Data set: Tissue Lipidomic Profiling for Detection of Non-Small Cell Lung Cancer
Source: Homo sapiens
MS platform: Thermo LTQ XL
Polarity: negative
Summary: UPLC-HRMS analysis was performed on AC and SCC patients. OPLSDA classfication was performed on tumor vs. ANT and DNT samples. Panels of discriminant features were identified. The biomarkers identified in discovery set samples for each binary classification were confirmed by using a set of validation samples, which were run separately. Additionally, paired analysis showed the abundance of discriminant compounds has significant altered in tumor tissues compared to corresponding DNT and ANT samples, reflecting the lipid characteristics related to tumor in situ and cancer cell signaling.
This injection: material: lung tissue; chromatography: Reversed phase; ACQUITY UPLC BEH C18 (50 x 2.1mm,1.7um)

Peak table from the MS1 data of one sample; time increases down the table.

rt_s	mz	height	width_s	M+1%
126	435.347	2.9e5	10	-
126	622.408	2.8e5	9	41
126	403.261	2.7e5	9	-
126	479.373	2.6e5	8	-
126	915.521	2.3e5	15	73
126	535.399	2.2e5	12	-
126	447.287	2.0e5	7	-
126	451.282	2.0e5	9	-
126	658.408	2.0e5	8	-
126	225.012	1.9e5	29	-
126	670.407	1.9e5	10	41
126	547.340	1.9e5	9	-
126	271.227	1.8e5	7	-
126	851.506	1.7e5	16	-
126	678.410	1.7e5	7	-
126	834.490	1.7e5	8	-
126	606.377	1.6e5	7	-
126	493.389	1.6e5	6	-
126	634.408	1.6e5	8	-
126	762.494	1.5e5	17	-
126	798.490	1.5e5	8	-
126	204.956	1.4e5	49	-
126	644.428	1.4e5	10	-
126	435.287	1.3e5	14	-
126	849.530	1.2e5	12	-
126	669.397	1.2e5	9	-
126	672.422	1.2e5	8	-
126	331.264	1.2e5	6	-
126	327.253	1.2e5	9	-
126	479.313	1.1e5	8	-
126	610.350	1.1e5	8	-
126	367.285	1.1e5	9	-
126	533.384	1.1e5	8	-
126	173.044	1.1e5	7	-
126	840.466	1.1e5	10	-
126	146.034	1.0e5	17	-
126	616.397	1.0e5	7	-
126	589.370	1.0e5	9	-
126	799.472	9.4e4	6	-
126	432.113	9.1e4	7	-
